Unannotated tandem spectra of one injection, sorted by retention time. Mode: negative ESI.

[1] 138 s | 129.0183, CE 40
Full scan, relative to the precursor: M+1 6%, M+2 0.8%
62.418|100.0%
72.668|80.9%
66.685|79.5%
77.654|76.5%
71.879|71.3%
69.934|65.4%

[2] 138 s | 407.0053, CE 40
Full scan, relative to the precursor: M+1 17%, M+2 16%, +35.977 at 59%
198.982|100.0%
232.989|94.5%
302.996|77.4%
111.009|47.4%
300.984|45.2%
219.229|39.7%
188.999|36.8%
407.010|35.8%
193.025|33.9%
191.021|32.6%

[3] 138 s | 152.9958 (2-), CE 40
108.988|100.0%
152.996|45.5%
216.893|37.2%
109.028|36.8%
110.000|33.5%
137.995|33.2%
132.993|29.7%
104.996|28.9%
125.024|24.1%
64.998|20.6%

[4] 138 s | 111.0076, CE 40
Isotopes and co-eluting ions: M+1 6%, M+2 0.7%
62.372|100.0%
111.008|91.7%
67.018|83.1%

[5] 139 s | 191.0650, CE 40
111.008|100.0%
87.008|36.3%
85.028|21.4%
129.018|6.8%
57.033|4.3%
173.008|3.6%

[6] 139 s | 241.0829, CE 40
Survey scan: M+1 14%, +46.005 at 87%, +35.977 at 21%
216.134|100.0%
241.083|68.0%
150.916|21.7%
196.996|12.4%

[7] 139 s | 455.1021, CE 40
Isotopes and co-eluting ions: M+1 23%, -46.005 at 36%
112.985|100.0%
300.994|78.4%
50.045|58.2%
282.184|55.4%

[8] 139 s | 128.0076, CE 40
104.957|100.0%
66.441|89.0%
67.150|88.8%
87.548|85.6%

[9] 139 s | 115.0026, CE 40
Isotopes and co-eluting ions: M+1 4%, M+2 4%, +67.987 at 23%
51.695|100.0%
102.162|87.6%
83.265|87.3%
91.220|79.1%
54.587|74.7%

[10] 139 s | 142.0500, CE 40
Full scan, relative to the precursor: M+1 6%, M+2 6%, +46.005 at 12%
62.389|100.0%
81.837|59.4%
96.559|59.1%
61.294|55.9%
90.454|54.9%
99.607|52.9%
53.753|51.7%

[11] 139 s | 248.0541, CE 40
96.959|100.0%
180.066|59.9%
128.034|54.5%
201.960|16.1%
163.042|15.7%
202.049|12.3%
217.226|10.3%
217.257|8.7%
78.958|8.6%
119.050|8.5%

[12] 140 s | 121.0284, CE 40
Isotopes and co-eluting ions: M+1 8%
121.028|100.0%
62.411|10.2%
62.408|7.8%
77.954|7.6%
87.567|7.4%
51.573|6.9%
75.790|6.8%
102.369|6.8%
71.483|6.7%

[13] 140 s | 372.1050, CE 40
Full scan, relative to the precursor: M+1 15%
214.818|100.0%
128.034|95.3%
300.977|24.6%
326.070|8.8%
183.903|7.9%
324.670|7.7%

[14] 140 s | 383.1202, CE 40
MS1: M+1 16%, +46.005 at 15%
215.219|100.0%
383.117|51.3%
300.998|34.0%
215.194|28.8%
134.048|16.3%
87.007|12.7%
85.030|11.5%
159.055|11.4%

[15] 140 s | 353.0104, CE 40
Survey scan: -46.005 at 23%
301.010|100.0%
111.009|97.2%
300.968|92.0%
87.008|86.3%
249.001|52.7%
295.103|46.4%
173.145|35.7%

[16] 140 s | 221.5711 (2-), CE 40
219.010|100.0%
192.931|70.5%
92.996|63.9%
206.024|42.1%
113.001|38.0%
59.013|35.7%
300.985|27.1%
156.992|26.3%
395.090|24.3%
161.047|23.6%

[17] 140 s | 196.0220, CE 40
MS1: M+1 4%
128.034|100.0%
160.841|3.5%
168.017|2.5%

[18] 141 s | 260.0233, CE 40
216.951|100.0%
128.034|99.1%
260.026|64.4%
180.068|59.4%
221.845|54.6%
200.058|35.4%
216.926|35.3%
119.050|33.2%
214.005|27.5%
223.841|24.9%

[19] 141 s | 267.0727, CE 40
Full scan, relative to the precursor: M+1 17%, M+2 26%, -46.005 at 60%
216.789|100.0%
267.072|96.2%
135.032|55.1%
198.958|36.8%
172.978|32.7%
151.027|32.0%
115.003|18.4%
63.977|16.4%
256.161|14.2%

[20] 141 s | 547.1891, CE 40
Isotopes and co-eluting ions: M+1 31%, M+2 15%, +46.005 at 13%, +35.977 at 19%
547.188|100.0%
300.992|53.2%
151.062|48.7%
229.137|24.8%
59.013|24.0%
516.702|23.9%
320.970|20.7%
122.121|20.6%
89.025|20.3%
152.013|19.4%

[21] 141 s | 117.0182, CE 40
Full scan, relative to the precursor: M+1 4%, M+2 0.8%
74.877|100.0%
72.090|82.1%
59.196|78.0%

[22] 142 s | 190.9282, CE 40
111.008|100.0%
87.008|37.3%
85.028|21.5%
129.018|7.6%
57.033|4.5%
102.948|4.2%
173.008|3.5%

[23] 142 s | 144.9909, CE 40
62.379|100.0%
62.376|79.2%
77.525|74.8%
78.623|70.9%
58.768|68.9%
86.307|66.3%
76.144|61.5%
52.388|60.6%

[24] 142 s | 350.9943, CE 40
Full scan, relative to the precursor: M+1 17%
87.008|100.0%
350.996|96.4%
300.979|65.1%
158.959|60.0%
246.986|59.0%
301.012|53.0%
207.112|43.2%

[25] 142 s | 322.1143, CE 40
322.119|100.0%
215.667|91.4%
221.594|64.5%
306.942|34.7%
267.642|31.1%
80.658|30.8%
53.669|30.8%
215.711|29.9%
301.006|29.4%
215.629|29.3%

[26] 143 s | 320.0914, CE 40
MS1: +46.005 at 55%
300.984|100.0%
157.062|22.5%
128.035|20.9%
132.948|14.9%
288.689|13.9%

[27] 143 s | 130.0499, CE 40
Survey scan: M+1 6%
70.890|100.0%
88.450|95.5%
58.466|95.0%
113.538|91.4%
62.365|85.1%
68.346|80.8%
50.585|76.8%

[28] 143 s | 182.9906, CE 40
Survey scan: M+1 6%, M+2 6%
115.003|100.0%
71.013|35.7%
168.005|11.1%
137.021|8.4%
124.015|8.0%
139.060|3.4%
182.991|2.8%
136.985|2.6%
139.040|2.5%
116.995|2.3%

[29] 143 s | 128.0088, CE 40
62.470|100.0%
62.473|79.5%
70.171|74.7%
94.508|73.9%
67.611|72.2%
118.161|61.7%
72.311|59.3%
50.274|57.6%

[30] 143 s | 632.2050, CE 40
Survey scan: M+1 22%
301.005|100.0%
128.036|96.7%
300.970|96.2%
625.992|49.9%
172.957|48.6%
593.261|43.6%

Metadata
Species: Triticum aestivum
Acquired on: Thermo Q Exactive HF-X Orbitrap
Extract: 80% methanol
Strain: Zhoumai 22
Material: grain
Method: negative polarity, C18
This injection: sample source: wheat grains; cultivar: ZM22
Project: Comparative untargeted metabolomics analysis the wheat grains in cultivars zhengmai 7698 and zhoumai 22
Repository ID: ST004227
